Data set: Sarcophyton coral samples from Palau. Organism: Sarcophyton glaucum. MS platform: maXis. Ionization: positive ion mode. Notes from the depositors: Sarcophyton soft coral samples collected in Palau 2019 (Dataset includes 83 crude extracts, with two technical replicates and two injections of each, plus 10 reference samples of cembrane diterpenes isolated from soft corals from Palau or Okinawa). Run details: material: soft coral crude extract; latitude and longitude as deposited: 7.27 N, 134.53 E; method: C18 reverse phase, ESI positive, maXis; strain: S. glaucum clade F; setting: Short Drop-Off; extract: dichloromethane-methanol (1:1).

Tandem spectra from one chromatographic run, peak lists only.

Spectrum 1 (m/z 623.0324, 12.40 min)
**LARGE (30-100%)** 477.985 / 540.004 / 623.032
**MEDIUM (5-30%)** 289.930 / 331.943 / 351.951 / 393.962 / 413.969 / 415.968 / 455.983 / 475.989 / 541.006 / 558.014
**SMALL (0-5%)** 353.947 / 457.978

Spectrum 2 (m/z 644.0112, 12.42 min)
**LARGE (30-100%)** 264.255 / 325.202 / 327.217 / 502.498 / 520.508 / 644.010
**MEDIUM (5-30%)** 248.884 / 262.241 / 280.250 / 326.214 / 328.224 / 341.198 / 343.211 / 500.478 / 501.487 / 518.486 / 519.494 / 521.507

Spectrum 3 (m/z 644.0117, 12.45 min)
**LARGE (30-100%)** 325.203 / 327.219 / 644.012
**MEDIUM (5-30%)** 248.886 / 262.240 / 264.260 / 280.251 / 326.206 / 328.224 / 339.186 / 341.203 / 500.486 / 501.482 / 502.492 / 503.496 / 518.488 / 520.504 / 521.516

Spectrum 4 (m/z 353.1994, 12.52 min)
**LARGE (30-100%)** 174.877 / 192.889 / 248.886 / 335.168 / 351.163 / 353.198
**MEDIUM (5-30%)** 84.925 / 156.864 / 186.878 / 202.878 / 210.903 / 220.886 / 230.124 / 230.872 / 244.898 / 266.896 / 333.154 / 337.169

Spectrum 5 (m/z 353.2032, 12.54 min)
**LARGE (30-100%)** 84.927 / 174.880 / 192.893 / 220.893 / 230.874 / 266.900 / 353.201
**MEDIUM (5-30%)** 156.867 / 186.882 / 201.892 / 202.878 / 210.904 / 226.881 / 248.889 / 333.155 / 335.170 / 337.165 / 351.168
